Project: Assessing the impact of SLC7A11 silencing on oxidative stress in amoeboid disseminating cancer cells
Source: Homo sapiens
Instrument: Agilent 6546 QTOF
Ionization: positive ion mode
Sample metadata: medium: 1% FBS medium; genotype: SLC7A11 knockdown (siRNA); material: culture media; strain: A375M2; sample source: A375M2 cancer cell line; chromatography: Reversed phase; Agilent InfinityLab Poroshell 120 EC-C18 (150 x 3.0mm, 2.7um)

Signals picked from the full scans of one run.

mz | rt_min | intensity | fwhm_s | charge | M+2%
868.177 | 10.10 | 1.2e4 | 8 | 1 | -
174.021 | 10.10 | 9.7e3 | 8 | - | -
393.972 | 10.10 | 9.7e3 | 9 | - | -
1060.103 | 10.10 | 6.9e3 | 8 | - | -
945.878 | 10.10 | 6.7e3 | 4 | - | -
489.118 | 10.10 | 6.3e3 | 7 | - | -
585.280 | 10.10 | 6.1e3 | 4 | - | -
425.155 | 10.11 | 1.9e4 | 8 | - | -
862.163 | 10.11 | 1.9e4 | 8 | 1 | 25
1038.124 | 10.11 | 1.8e4 | 8 | 1 | 27
569.190 | 10.11 | 1.4e4 | 4 | - | -
1022.156 | 10.11 | 1.3e4 | 8 | 1 | 29
447.137 | 10.11 | 1.1e4 | 14 | - | -
597.189 | 10.11 | 9.1e3 | 4 | - | -
409.178 | 10.11 | 7.9e3 | 7 | - | -
453.340 | 10.11 | 6.0e3 | 4 | - | -
169.132 | 10.13 | 4.3e4 | 7 | 1 | -
879.350 | 10.13 | 3.9e4 | 6 | 2 | -
887.333 | 10.13 | 1.8e4 | 6 | 2 | -
474.150 | 10.13 | 1.8e4 | 7 | 1 | -
823.214 | 10.13 | 1.5e4 | 8 | - | -
325.121 | 10.13 | 1.5e4 | 7 | - | -
455.078 | 10.13 | 1.4e4 | 7 | - | -
898.323 | 10.13 | 9.6e3 | 6 | 2 | -
193.131 | 10.13 | 8.7e3 | 6 | - | -
730.290 | 10.13 | 7.7e3 | 4 | - | -
124.074 | 10.13 | 6.9e3 | 7 | - | -
1044.135 | 10.13 | 6.7e3 | 8 | - | -
1118.298 | 10.13 | 6.0e3 | 4 | - | -
901.338 | 10.13 | 5.9e3 | 5 | - | -
125.070 | 10.15 | 4.3e4 | 6 | - | -
535.257 | 10.15 | 4.1e4 | 5 | 1 | -
807.374 | 10.15 | 3.8e4 | 4 | 1 | -
829.355 | 10.15 | 3.7e4 | 6 | 1 | 13
573.215 | 10.15 | 3.6e4 | 6 | 1 | -
183.111 | 10.15 | 3.5e4 | 6 | - | -
851.337 | 10.15 | 3.4e4 | 6 | 1 | -
557.245 | 10.15 | 3.4e4 | 5 | 1 | 17
224.027 | 10.15 | 3.4e4 | 6 | - | -
727.196 | 10.15 | 2.7e4 | 6 | 1 | -
220.933 | 10.15 | 2.6e4 | 10 | - | -
868.359 | 10.15 | 2.6e4 | 6 | 2 | -
138.090 | 10.15 | 2.2e4 | 6 | - | -
502.149 | 10.15 | 2.0e4 | 6 | 1 | -
749.175 | 10.15 | 1.9e4 | 6 | 1 | -
141.064 | 10.15 | 1.8e4 | 6 | - | -
211.386 | 10.15 | 1.6e4 | 6 | - | -
176.064 | 10.15 | 1.6e4 | 5 | - | -
317.084 | 10.15 | 1.5e4 | 6 | - | -
890.340 | 10.15 | 1.5e4 | 6 | 2 | -
341.099 | 10.15 | 1.2e4 | 7 | - | -
281.078 | 10.15 | 1.2e4 | 7 | - | -
771.158 | 10.15 | 1.1e4 | 6 | - | -
211.402 | 10.15 | 1.1e4 | 6 | - | -
239.137 | 10.15 | 1.1e4 | 6 | - | -
813.378 | 10.15 | 1.1e4 | 4 | 1 | -
774.252 | 10.15 | 9.3e3 | 4 | 1 | -
752.271 | 10.15 | 8.9e3 | 4 | - | -
758.282 | 10.15 | 8.3e3 | 4 | 1 | -
1129.457 | 10.15 | 8.1e3 | 4 | 1 | -
110.095 | 10.15 | 7.9e3 | 6 | - | -
668.999 | 10.15 | 7.9e3 | 7 | - | -
477.062 | 10.15 | 7.5e3 | 7 | - | -
499.053 | 10.15 | 7.4e3 | 8 | - | -
215.137 | 10.15 | 7.0e3 | 15 | - | -
496.132 | 10.15 | 7.0e3 | 6 | - | -
731.281 | 10.15 | 6.7e3 | 4 | - | -
493.037 | 10.16 | 2.6e4 | 8 | 1 | -
857.353 | 10.16 | 1.7e4 | 5 | - | -
635.149 | 10.16 | 1.3e4 | 7 | - | -
509.003 | 10.16 | 1.2e4 | 7 | - | -
142.158 | 10.16 | 1.0e4 | 5 | - | -
457.225 | 10.16 | 9.0e3 | 5 | 2 | -
190.178 | 10.18 | 1.2e4 | 5 | - | -
251.101 | 10.18 | 7.7e3 | 11 | - | -
814.830 | 10.20 | 2.2e4 | 6 | 2 | -
803.838 | 10.20 | 1.4e4 | 6 | 2 | -
490.170 | 10.20 | 1.3e4 | 5 | - | -
825.818 | 10.20 | 1.1e4 | 6 | 2 | -
214.926 | 10.20 | 9.1e3 | 10 | - | -
822.810 | 10.20 | 8.6e3 | 6 | 2 | -
274.104 | 10.20 | 8.5e3 | 4 | - | -
826.317 | 10.20 | 6.8e3 | 5 | - | -
454.125 | 10.20 | 5.9e3 | 7 | - | -
267.075 | 10.21 | 1.6e4 | 4 | - | -
180.061 | 10.21 | 1.0e4 | 7 | - | -
533.213 | 10.21 | 7.9e3 | 7 | 1 | -
426.126 | 10.21 | 7.8e3 | 11 | - | -
202.082 | 10.23 | 3.2e4 | 5 | - | -
175.033 | 10.23 | 2.1e4 | 5 | - | -
220.041 | 10.23 | 1.9e4 | 6 | - | -
382.599 | 10.23 | 1.2e4 | 5 | 2 | -
130.049 | 10.23 | 1.2e4 | 6 | - | -
202.030 | 10.23 | 1.2e4 | 5 | - | -
366.958 | 10.23 | 1.0e4 | 5 | - | -
608.380 | 10.23 | 7.5e3 | 4 | - | -
583.287 | 10.23 | 7.4e3 | 6 | - | -
508.527 | 10.23 | 6.2e3 | 15 | - | -
390.156 | 10.25 | 4.5e4 | 5 | 1 | -
476.115 | 10.25 | 3.5e4 | 6 | 1 | 18
217.062 | 10.25 | 3.0e4 | 6 | 1 | -
352.060 | 10.25 | 3.0e4 | 6 | 1 | -
527.122 | 10.25 | 2.5e4 | 6 | 1 | -
180.035 | 10.25 | 2.0e4 | 5 | - | -
401.572 | 10.25 | 1.9e4 | 16 | 2 | -
808.153 | 10.25 | 1.6e4 | 13 | 1 | 26
643.103 | 10.25 | 1.5e4 | 17 | 1 | 20
176.069 | 10.25 | 1.4e4 | 6 | - | -
203.080 | 10.25 | 1.3e4 | 6 | - | -
122.026 | 10.25 | 1.3e4 | 6 | - | -
231.041 | 10.25 | 1.2e4 | 5 | - | -
367.063 | 10.25 | 9.4e3 | 6 | - | -
116.069 | 10.25 | 9.2e3 | 13 | - | -
142.031 | 10.25 | 7.9e3 | 6 | - | -
372.149 | 10.25 | 7.8e3 | 5 | - | -
627.125 | 10.25 | 7.4e3 | 6 | - | -
289.097 | 10.25 | 6.3e3 | 5 | - | -
295.071 | 10.25 | 6.3e3 | 12 | - | -
182.051 | 10.25 | 6.0e3 | 8 | - | -
802.137 | 10.26 | 2.8e4 | 11 | 1 | 27
978.098 | 10.26 | 2.7e4 | 10 | 1 | 23
180.100 | 10.26 | 2.4e4 | 5 | - | -
593.174 | 10.26 | 2.1e4 | 5 | 1 | -
302.063 | 10.26 | 2.0e4 | 7 | - | -
575.124 | 10.26 | 1.7e4 | 6 | 1 | -
763.189 | 10.26 | 1.4e4 | 10 | - | -
962.131 | 10.26 | 1.4e4 | 12 | 1 | -
984.111 | 10.26 | 1.0e4 | 13 | - | -
806.204 | 10.26 | 8.0e3 | 7 | 1 | -
824.118 | 10.26 | 7.3e3 | 12 | 1 | -
395.211 | 10.26 | 6.9e3 | 5 | - | -
170.107 | 10.28 | 1.4e4 | 7 | - | -
100.038 | 10.28 | 1.0e4 | 5 | - | -
1000.078 | 10.28 | 9.0e3 | 13 | 1 | 33
249.088 | 10.28 | 9.0e3 | 5 | - | -
210.107 | 10.28 | 8.3e3 | 7 | - | -
184.095 | 10.28 | 7.4e3 | 5 | - | -
336.120 | 10.28 | 6.6e3 | 19 | - | -
940.153 | 10.28 | 6.4e3 | 11 | 1 | -
835.368 | 10.30 | 4.3e4 | 4 | - | -
141.101 | 10.30 | 4.0e4 | 6 | 1 | -
807.373 | 10.30 | 3.0e4 | 4 | 1 | -
829.355 | 10.30 | 3.0e4 | 4 | 1 | -
573.215 | 10.30 | 2.9e4 | 5 | 1 | -
851.337 | 10.30 | 2.8e4 | 4 | 1 | -
727.196 | 10.30 | 2.7e4 | 5 | 1 | -
535.258 | 10.30 | 2.7e4 | 4 | 1 | 24
557.245 | 10.30 | 2.6e4 | 4 | 1 | -
493.036 | 10.30 | 2.3e4 | 7 | - | -
325.121 | 10.30 | 2.0e4 | 7 | 1 | -
749.174 | 10.30 | 1.8e4 | 5 | - | -
110.974 | 10.30 | 1.8e4 | 7 | - | -
114.054 | 10.30 | 1.7e4 | 6 | - | -
141.064 | 10.30 | 1.6e4 | 6 | - | -
857.354 | 10.30 | 1.5e4 | 4 | - | -
647.018 | 10.30 | 1.5e4 | 6 | - | -
455.079 | 10.30 | 1.5e4 | 6 | 1 | -
341.098 | 10.30 | 1.3e4 | 6 | - | -
211.386 | 10.30 | 1.3e4 | 6 | - | -
509.004 | 10.30 | 1.3e4 | 7 | - | -
1129.457 | 10.30 | 1.3e4 | 4 | - | -
515.018 | 10.30 | 1.1e4 | 7 | - | -
765.141 | 10.30 | 1.1e4 | 6 | - | -
176.068 | 10.30 | 1.0e4 | 15 | - | -
211.402 | 10.30 | 9.0e3 | 4 | - | -
771.158 | 10.30 | 8.8e3 | 4 | - | -
156.092 | 10.30 | 8.3e3 | 6 | - | -
457.069 | 10.30 | 8.1e3 | 6 | - | -
837.365 | 10.30 | 7.8e3 | 4 | - | -
137.069 | 10.30 | 7.7e3 | 6 | - | -
102.054 | 10.30 | 7.6e3 | 6 | - | -
509.213 | 10.30 | 7.3e3 | 5 | - | -
100.075 | 10.30 | 7.3e3 | 6 | - | -
211.456 | 10.30 | 7.0e3 | 4 | - | -
813.378 | 10.30 | 6.2e3 | 4 | - | -
830.132 | 10.30 | 5.9e3 | 15 | 1 | -
363.080 | 10.31 | 5.9e3 | 18 | - | -
503.189 | 10.35 | 1.6e4 | 5 | 1 | -
322.173 | 10.35 | 8.8e3 | 5 | - | -
223.092 | 10.35 | 7.5e3 | 8 | - | -
390.100 | 10.35 | 6.4e3 | 8 | - | -
516.313 | 10.35 | 6.2e3 | 5 | - | -
374.901 | 10.35 | 6.1e3 | 60 | - | -
657.361 | 10.36 | 4.3e4 | 5 | 1 | -
130.085 | 10.36 | 1.2e4 | 7 | - | -
267.118 | 10.36 | 9.5e3 | 6 | - | -
713.413 | 10.36 | 8.4e3 | 5 | 1 | -
218.887 | 10.36 | 8.0e3 | 24 | - | -
652.405 | 10.36 | 7.9e3 | 5 | - | -
132.043 | 10.36 | 7.2e3 | 8 | - | -
627.313 | 10.36 | 6.3e3 | 5 | - | -
103.053 | 10.36 | 6.2e3 | 21 | - | -
402.076 | 10.36 | 6.1e3 | 7 | - | -
300.131 | 10.38 | 4.0e4 | 6 | 1 | -
328.126 | 10.38 | 3.8e4 | 6 | 1 | -
390.878 | 10.38 | 2.4e4 | 39 | - | -
198.939 | 10.38 | 1.4e4 | 27 | - | -
158.058 | 10.38 | 1.4e4 | 6 | - | -
428.825 | 10.38 | 1.4e4 | 25 | - | -
534.117 | 10.38 | 1.3e4 | 8 | 1 | -
242.031 | 10.38 | 1.0e4 | 7 | - | -
340.175 | 10.38 | 9.1e3 | 5 | 2 | -
262.112 | 10.38 | 8.6e3 | 4 | - | -
158.079 | 10.38 | 7.4e3 | 6 | - | -
226.054 | 10.38 | 7.3e3 | 6 | - | -
148.074 | 10.38 | 6.7e3 | 7 | - | -
158.959 | 10.40 | 4.3e4 | 26 | - | -
102.924 | 10.40 | 2.2e4 | 25 | - | -
116.940 | 10.40 | 2.0e4 | 25 | - | -
453.340 | 10.40 | 1.2e4 | 7 | 1 | -
298.867 | 10.40 | 1.0e4 | 11 | - | -
491.295 | 10.40 | 8.8e3 | 5 | - | -
140.949 | 10.40 | 7.7e3 | 25 | - | -
248.097 | 10.40 | 6.3e3 | 7 | - | -
236.898 | 10.41 | 3.4e4 | 19 | - | -
180.928 | 10.41 | 1.2e4 | 25 | 1 | -
746.180 | 10.41 | 1.2e4 | 9 | 1 | 25
1032.974 | 10.41 | 9.8e3 | 5 | 2 | -
126.935 | 10.41 | 7.4e3 | 15 | - | -
117.930 | 10.41 | 7.4e3 | 18 | - | -
412.084 | 10.43 | 1.2e4 | 9 | - | -
386.189 | 10.43 | 9.3e3 | 7 | - | -
258.879 | 10.43 | 6.3e3 | 21 | - | -
176.969 | 10.45 | 2.4e4 | 26 | - | -
490.120 | 10.46 | 2.7e4 | 6 | - | -
665.181 | 10.46 | 2.0e4 | 7 | 1 | -
295.112 | 10.46 | 1.7e4 | 8 | - | -
846.196 | 10.46 | 1.3e4 | 7 | 1 | 30
587.146 | 10.46 | 8.9e3 | 11 | - | -
361.078 | 10.46 | 7.6e3 | 7 | - | -
881.335 | 10.46 | 7.4e3 | 6 | 2 | -
323.157 | 10.46 | 6.8e3 | 8 | - | -
870.342 | 10.46 | 6.7e3 | 6 | 2 | -
109.942 | 10.46 | 6.4e3 | 27 | - | -
528.196 | 10.46 | 6.3e3 | 14 | - | -
431.585 | 10.46 | 6.1e3 | 7 | - | -
701.387 | 10.48 | 3.0e4 | 6 | 1 | -
362.188 | 10.48 | 2.1e4 | 6 | 2 | -
878.329 | 10.48 | 8.9e3 | 6 | 2 | -
260.183 | 10.50 | 1.5e4 | 5 | - | -
345.139 | 10.50 | 9.4e3 | 7 | - | -
671.340 | 10.50 | 6.6e3 | 4 | - | -
311.071 | 10.50 | 6.4e3 | 4 | - | -
136.074 | 10.50 | 6.3e3 | 8 | - | -
470.182 | 10.53 | 1.6e4 | 5 | 1 | -
202.922 | 10.53 | 7.2e3 | 48 | - | -
389.046 | 10.53 | 6.0e3 | 10 | - | -
196.915 | 10.55 | 8.2e3 | 29 | - | -
350.982 | 10.55 | 6.5e3 | 10 | - | -
382.925 | 10.56 | 2.2e4 | 11 | - | -
157.016 | 10.56 | 1.7e4 | 11 | - | -
169.015 | 10.56 | 1.1e4 | 11 | - | -
534.968 | 10.56 | 1.0e4 | 8 | - | -
467.086 | 10.56 | 9.1e3 | 8 | - | -
210.042 | 10.56 | 7.4e3 | 12 | - | -
366.959 | 10.58 | 2.9e4 | 10 | 1 | -
473.103 | 10.58 | 2.8e4 | 7 | 1 | -
388.941 | 10.58 | 1.8e4 | 11 | - | -
745.412 | 10.58 | 1.5e4 | 5 | 1 | -
412.858 | 10.58 | 1.3e4 | 47 | - | -
384.201 | 10.58 | 1.2e4 | 6 | 2 | -
252.863 | 10.58 | 1.2e4 | 15 | - | -
125.026 | 10.58 | 1.0e4 | 9 | - | -
625.145 | 10.58 | 9.2e3 | 6 | - | -
540.985 | 10.58 | 8.7e3 | 8 | - | -
479.120 | 10.58 | 8.6e3 | 8 | - | -
294.977 | 10.58 | 8.2e3 | 7 | - | -
434.841 | 10.58 | 8.2e3 | 24 | - | -
267.154 | 10.58 | 8.0e3 | 8 | - | -
233.080 | 10.58 | 7.0e3 | 8 | - | -
141.021 | 10.58 | 6.7e3 | 11 | - | -
242.914 | 10.60 | 9.4e3 | 14 | - | -
327.076 | 10.60 | 7.6e3 | 13 | - | -
619.129 | 10.60 | 7.3e3 | 7 | - | -
305.082 | 10.60 | 6.8e3 | 7 | - | -
456.822 | 10.60 | 6.8e3 | 19 | - | -
175.041 | 10.61 | 7.5e3 | 11 | - | -
272.183 | 10.63 | 1.1e4 | 5 | - | -
827.633 | 10.63 | 8.3e3 | 6 | - | -
816.629 | 10.65 | 4.0e4 | 6 | - | -
1025.528 | 10.65 | 3.3e4 | 6 | 1 | -
815.828 | 10.65 | 2.7e4 | 6 | 1 | -
820.826 | 10.65 | 1.7e4 | 5 | - | -
823.817 | 10.65 | 1.7e4 | 5 | 1 | -
238.042 | 10.65 | 1.7e4 | 6 | - | -
820.425 | 10.65 | 1.6e4 | 5 | - | -
820.624 | 10.65 | 1.6e4 | 5 | - | -
232.026 | 10.65 | 1.6e4 | 6 | - | -
1031.025 | 10.65 | 1.6e4 | 6 | 2 | -
1030.770 | 10.65 | 1.4e4 | 6 | 2 | -
821.025 | 10.65 | 1.3e4 | 5 | - | -
824.020 | 10.65 | 1.1e4 | 5 | 1 | -
1030.782 | 10.65 | 1.1e4 | 7 | 2 | -
776.207 | 10.65 | 1.0e4 | 6 | - | -
407.988 | 10.65 | 9.4e3 | 6 | - | -
1029.280 | 10.65 | 9.3e3 | 8 | - | -
799.221 | 10.65 | 9.0e3 | 6 | - | -
820.221 | 10.65 | 8.9e3 | 5 | 1 | -
1036.776 | 10.65 | 8.9e3 | 4 | - | -
969.754 | 10.65 | 8.9e3 | 6 | - | -
823.619 | 10.65 | 8.8e3 | 7 | 1 | -
347.061 | 10.65 | 7.5e3 | 9 | - | -
504.175 | 10.65 | 7.4e3 | 4 | - | -
776.008 | 10.65 | 7.4e3 | 8 | - | -
970.007 | 10.65 | 7.3e3 | 5 | - | -
1042.016 | 10.65 | 6.7e3 | 6 | - | -
1036.257 | 10.65 | 6.4e3 | 4 | - | -
827.625 | 10.65 | 6.4e3 | 6 | - | -
1034.765 | 10.65 | 6.2e3 | 5 | 2 | -
780.604 | 10.65 | 6.0e3 | 4 | - | -
216.061 | 10.65 | 6.0e3 | 5 | - | -
1019.783 | 10.66 | 4.2e4 | 6 | 2 | -
1020.535 | 10.66 | 2.6e4 | 6 | - | -
1025.277 | 10.66 | 2.5e4 | 7 | 2 | -
1019.532 | 10.66 | 1.8e4 | 7 | - | -
1026.029 | 10.66 | 1.7e4 | 6 | - | -
270.074 | 10.66 | 1.3e4 | 5 | - | -
314.168 | 10.66 | 1.3e4 | 8 | - | -
798.821 | 10.66 | 1.1e4 | 7 | - | -
799.021 | 10.66 | 1.0e4 | 5 | - | -
1021.032 | 10.66 | 9.4e3 | 5 | - | -
384.150 | 10.66 | 9.2e3 | 5 | - | -
798.618 | 10.66 | 9.0e3 | 7 | - | -
1029.519 | 10.66 | 8.9e3 | 10 | 1 | -
998.276 | 10.66 | 8.9e3 | 6 | - | -
686.517 | 10.66 | 8.1e3 | 5 | - | -
322.113 | 10.66 | 8.0e3 | 4 | - | -
776.406 | 10.66 | 7.8e3 | 7 | - | -
798.419 | 10.66 | 7.4e3 | 5 | - | -
686.684 | 10.66 | 7.3e3 | 5 | - | -
1036.516 | 10.66 | 7.3e3 | 6 | - | -
859.014 | 10.66 | 7.0e3 | 4 | - | -
828.029 | 10.66 | 6.9e3 | 6 | - | -
188.071 | 10.66 | 6.9e3 | 9 | - | -
1035.020 | 10.66 | 6.6e3 | 7 | 2 | -
1041.767 | 10.66 | 6.1e3 | 6 | 2 | -
998.017 | 10.66 | 6.1e3 | 4 | 2 | -
353.113 | 10.68 | 2.0e4 | 5 | - | -
294.102 | 10.68 | 1.9e4 | 9 | - | -
248.097 | 10.68 | 1.2e4 | 9 | - | -
295.111 | 10.68 | 1.2e4 | 11 | - | -
406.214 | 10.68 | 1.1e4 | 4 | - | -
1025.030 | 10.68 | 1.1e4 | 6 | 2 | -
438.202 | 10.68 | 1.0e4 | 4 | - | -
196.056 | 10.68 | 9.6e3 | 5 | - | -
701.487 | 10.68 | 8.9e3 | 4 | - | -
273.146 | 10.68 | 8.1e3 | 4 | - | -
167.054 | 10.68 | 7.4e3 | 4 | - | -
1003.768 | 10.68 | 7.4e3 | 5 | - | -
789.436 | 10.68 | 7.2e3 | 6 | - | -
319.097 | 10.68 | 6.9e3 | 4 | - | -
353.154 | 10.68 | 6.8e3 | 17 | - | -
1029.765 | 10.68 | 5.9e3 | 7 | 2 | -
260.184 | 10.70 | 2.6e4 | 4 | - | -
608.008 | 10.70 | 1.4e4 | 11 | - | -
315.157 | 10.70 | 1.4e4 | 6 | - | -
293.144 | 10.70 | 1.2e4 | 5 | - | -
250.112 | 10.70 | 8.8e3 | 7 | - | -
397.100 | 10.70 | 8.0e3 | 11 | - | -
1029.266 | 10.70 | 7.1e3 | 9 | 2 | -
840.829 | 10.70 | 6.9e3 | 8 | - | -
390.156 | 10.70 | 6.8e3 | 4 | - | -
824.228 | 10.70 | 6.6e3 | 8 | - | -
132.100 | 10.70 | 6.4e3 | 7 | - | -
849.263 | 10.70 | 6.3e3 | 11 | - | -
344.124 | 10.70 | 6.1e3 | 10 | - | -
998.029 | 10.70 | 6.1e3 | 6 | 2 | -
158.025 | 10.71 | 3.5e4 | 12 | - | -
410.067 | 10.71 | 3.3e4 | 11 | 1 | 10
202.051 | 10.71 | 2.8e4 | 10 | - | -
184.041 | 10.71 | 2.7e4 | 11 | - | -
586.028 | 10.71 | 2.6e4 | 11 | - | -
841.239 | 10.71 | 2.0e4 | 5 | - | -
336.150 | 10.71 | 1.9e4 | 8 | - | -
197.988 | 10.71 | 1.9e4 | 12 | - | -
408.116 | 10.71 | 1.8e4 | 5 | - | -
841.035 | 10.71 | 1.7e4 | 5 | 1 | -
841.436 | 10.71 | 1.6e4 | 5 | - | -
1051.794 | 10.71 | 1.3e4 | 5 | 2 | -
181.095 | 10.71 | 1.2e4 | 5 | - | -
213.085 | 10.71 | 1.2e4 | 10 | - | -
128.069 | 10.71 | 1.2e4 | 12 | - | -
1056.787 | 10.71 | 1.0e4 | 6 | 2 | -
1056.543 | 10.71 | 9.8e3 | 5 | 2 | -
781.176 | 10.71 | 9.7e3 | 8 | - | -
840.842 | 10.71 | 9.5e3 | 5 | - | -
623.974 | 10.71 | 8.3e3 | 11 | - | -
199.051 | 10.71 | 7.8e3 | 11 | - | -
787.193 | 10.71 | 7.6e3 | 7 | - | -
247.073 | 10.71 | 6.9e3 | 10 | - | -
592.045 | 10.71 | 6.9e3 | 7 | - | -
761.988 | 10.71 | 6.9e3 | 10 | - | -
299.067 | 10.71 | 6.4e3 | 10 | - | -
562.109 | 10.71 | 6.2e3 | 4 | - | -
1019.547 | 10.71 | 6.1e3 | 9 | - | -
845.634 | 10.71 | 6.0e3 | 6 | - | -
1051.293 | 10.73 | 2.2e4 | 7 | 1 | 80
386.134 | 10.73 | 2.1e4 | 6 | 1 | -
201.067 | 10.73 | 1.9e4 | 13 | - | -
842.235 | 10.73 | 1.7e4 | 6 | 1 | -
